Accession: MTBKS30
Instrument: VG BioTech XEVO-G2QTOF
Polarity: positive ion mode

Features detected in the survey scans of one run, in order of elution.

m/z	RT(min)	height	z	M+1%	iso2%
128.949	5.04	2.3e2	-	-	-
153.129	5.04	1.7e2	-	-	-
163.039	5.04	2.8e2	-	-	-
182.987	5.04	1.7e2	-	-	-
209.153	5.04	1.6e2	-	-	-
224.167	5.04	1.1e2	-	-	-
548.202	5.05	1.3e2	-	-	-
184.988	5.05	1.2e2	-	-	-
604.262	5.05	2.9e2	-	-	-
188.957	5.06	1.4e2	-	-	-
449.109	5.06	2.9e2	-	-	-
235.168	5.06	1.4e2	-	-	-
481.187	5.07	1.5e2	-	-	-
139.113	5.07	1.2e2	-	-	-
510.166	5.08	2.8e2	-	-	-
191.141	5.10	3.1e2	-	-	-
609.133	5.10	2.9e2	-	-	-
635.213	5.10	1.9e2	-	-	-
545.183	5.10	1.6e2	-	-	-
110.016	5.11	2.0e2	-	-	-
547.192	5.11	2.0e2	-	-	-
497.220	5.14	2.4e2	-	-	-
186.955	5.14	2.0e2	-	-	-
614.210	5.15	2.9e2	-	-	-
481.175	5.15	2.9e2	-	-	-
562.421	5.15	1.2e2	-	-	-
821.287	5.16	1.8e2	-	-	-
254.159	5.16	1.3e2	-	-	-
642.178	5.17	2.3e2	1	66	-
565.213	5.17	2.1e2	-	-	-
482.175	5.17	1.6e2	-	-	-
664.116	5.17	1.4e2	-	-	-
663.102	5.20	2.7e2	-	-	-
537.229	5.20	1.6e2	-	-	-
632.201	5.21	3.2e2	-	-	-
642.195	5.21	3.1e2	-	-	-
724.390	5.21	2.3e2	-	-	-
590.140	5.21	1.9e2	-	-	-
211.173	5.22	1.3e2	-	-	-
169.973	5.22	2.3e2	-	-	-
457.299	5.22	1.3e2	-	-	-
611.190	5.23	2.9e2	-	-	-
158.000	5.23	1.4e2	-	-	-
112.020	5.28	2.0e2	-	-	-
181.119	5.28	1.5e2	-	-	-
169.980	5.28	1.5e2	-	-	-
612.169	5.29	1.4e2	-	-	-
748.148	5.29	1.4e2	-	-	-
749.123	5.30	2.8e2	-	-	-
594.181	5.30	2.2e2	-	-	-
1119.342	5.30	1.4e2	-	-	-
529.237	5.30	1.2e2	-	-	-
793.074	5.32	1.9e2	-	-	-
209.158	5.32	1.7e2	-	-	-
211.132	5.32	1.5e2	-	-	-
747.144	5.33	3.7e2	-	-	-
449.202	5.33	1.7e2	1	35	-
721.101	5.33	1.3e2	-	-	-
109.098	5.33	1.2e2	-	-	-
745.124	5.33	1.2e2	-	-	-
630.266	5.35	3.3e2	-	-	-
529.195	5.35	1.5e2	-	-	-
630.292	5.35	1.5e2	-	-	-
1140.368	5.35	1.2e2	-	-	-
647.116	5.36	2.1e2	-	-	-
626.199	5.36	1.9e2	-	-	-
554.239	5.37	1.8e2	-	-	-
209.153	5.37	1.2e2	-	-	-
583.205	5.37	1.1e2	-	-	-
169.982	5.40	1.3e2	-	-	-
155.105	5.41	4.0e2	-	-	-
167.142	5.41	1.9e2	-	-	-
171.994	5.41	1.6e2	-	-	-
595.173	5.41	1.5e2	-	-	-
567.224	5.41	3.0e2	-	-	-
169.977	5.41	2.3e2	-	-	-
163.039	5.41	2.3e2	-	-	-
613.207	5.41	2.0e2	-	-	-
90.505	5.41	1.6e2	-	-	-
171.137	5.42	1.1e2	-	-	-
527.199	5.42	1.1e2	-	-	-
592.151	5.43	2.5e2	-	-	-
481.218	5.43	1.5e2	-	-	-
449.101	5.43	1.4e2	-	-	-
567.200	5.44	3.7e2	-	-	-
130.966	5.44	3.6e2	-	-	-
110.020	5.44	3.4e2	-	-	-
466.259	5.44	3.3e2	-	-	-
139.987	5.44	1.6e2	-	-	-
186.957	5.44	1.7e2	-	-	-
281.175	5.44	1.4e2	-	-	-
184.983	5.45	1.6e2	-	-	-
128.948	5.45	1.6e2	-	-	-
147.927	5.45	1.5e2	-	-	-
99.081	5.45	1.3e2	-	-	-
89.506	5.46	1.3e2	-	-	-
512.220	5.46	1.1e2	-	-	-
638.193	5.46	3.3e2	-	-	-
169.975	5.46	3.2e2	-	-	-
495.207	5.46	1.4e2	-	-	-
640.184	5.47	3.9e2	-	-	-
579.201	5.47	1.3e2	-	-	-
139.112	5.47	3.1e2	-	-	-
128.952	5.47	1.8e2	-	-	-
641.201	5.48	2.9e2	-	-	-
185.151	5.48	2.9e2	-	-	-
163.038	5.48	2.0e2	-	-	-
656.222	5.48	1.8e2	-	-	-
153.129	5.48	1.3e2	-	-	-
609.159	5.49	2.2e2	-	-	-
110.021	5.49	1.6e2	-	-	-
137.097	5.49	1.3e2	-	-	-
765.126	5.50	1.4e2	-	-	-
568.221	5.51	2.8e2	-	-	-
171.146	5.51	1.5e2	-	-	-
763.127	5.52	3.1e2	-	-	-
1249.288	5.52	2.9e2	-	-	-
147.932	5.52	1.5e2	-	-	-
809.095	5.56	1.1e2	-	-	-
1152.371	5.57	3.3e2	-	-	-
481.186	5.57	2.0e2	-	-	-
158.002	5.57	1.3e2	-	-	-
139.112	5.58	1.3e2	-	-	-
499.203	5.59	2.6e2	-	-	-
195.136	5.59	1.2e2	-	-	-
763.154	5.60	1.9e2	-	-	-
224.160	5.60	1.3e2	-	-	-
565.216	5.61	3.2e2	-	-	-
89.505	5.61	1.4e2	-	-	-
139.115	5.62	2.4e2	-	-	-
169.088	5.62	2.0e2	-	-	-
475.189	5.62	1.4e2	-	-	-
674.233	5.62	4.0e2	1	65	-
149.930	5.62	1.5e2	-	-	-
111.520	5.63	1.2e2	-	-	-
579.192	5.63	3.8e2	-	-	-
128.949	5.64	2.2e2	-	-	-
565.207	5.64	2.4e2	-	-	-
139.988	5.64	1.2e2	-	-	-
157.123	5.65	1.8e2	-	-	-
188.203	5.65	1.4e2	-	-	-
147.932	5.65	1.3e2	-	-	-
186.951	5.65	1.3e2	-	-	-
188.199	5.65	2.8e2	-	-	-
171.995	5.65	1.9e2	-	-	-
528.222	5.66	2.1e2	-	-	-
90.507	5.66	1.5e2	-	-	-
579.190	5.66	2.1e2	-	-	-
186.957	5.66	2.0e2	-	-	-
1290.160	5.66	1.2e2	-	-	-
139.110	5.66	2.5e2	-	-	-
1289.844	5.67	1.8e2	-	-	-
1289.509	5.67	1.6e2	-	-	-
565.157	5.69	3.7e2	-	-	-
491.181	5.69	3.0e2	-	-	-
557.202	5.69	2.9e2	-	-	-
609.164	5.69	1.8e2	-	-	-
195.993	5.69	1.5e2	-	-	-
491.171	5.70	3.6e2	-	-	-
565.149	5.70	2.9e2	-	-	-
610.156	5.70	1.2e2	-	-	-
549.211	5.71	3.8e2	-	-	-
595.183	5.71	2.1e2	-	-	-
557.224	5.71	1.7e2	-	-	-
525.267	5.71	1.4e2	-	-	-
333.090	5.71	1.2e2	-	-	-
110.020	5.72	3.7e2	-	-	-
111.522	5.72	2.3e2	-	-	-
567.169	5.72	2.3e2	-	-	-
130.967	5.72	2.1e2	-	-	-
209.152	5.72	2.1e2	-	-	-
326.089	5.72	1.2e2	-	-	-
325.087	5.72	2.7e2	-	-	-
643.254	5.72	1.4e2	-	-	-
544.224	5.73	1.9e2	-	-	-
546.239	5.73	1.6e2	-	-	-
539.205	5.73	1.4e2	-	-	-
211.132	5.73	1.3e2	-	-	-
621.183	5.74	1.4e2	-	-	-
102.033	5.74	1.3e2	-	-	-
130.051	5.74	1.3e2	-	-	-
153.128	5.74	1.8e2	-	-	-
182.961	5.74	1.5e2	-	-	-
158.001	5.74	1.4e2	-	-	-
550.201	5.74	1.2e2	-	-	-
154.990	5.75	1.4e2	-	-	-
567.232	5.75	1.2e2	-	-	-
128.951	5.75	2.3e2	-	-	-
621.170	5.75	1.9e2	-	-	-
690.211	5.75	1.5e2	-	-	-
149.930	5.75	1.4e2	-	-	-
90.507	5.75	1.4e2	-	-	-
171.991	5.75	1.3e2	-	-	-
239.165	5.76	1.7e2	-	-	-
565.213	5.76	1.2e2	-	-	-
509.173	5.76	2.2e2	-	-	-
188.958	5.76	1.2e2	-	-	-
504.215	5.77	3.4e2	-	-	-
690.222	5.77	2.5e2	-	-	-
224.163	5.77	2.2e2	-	-	-
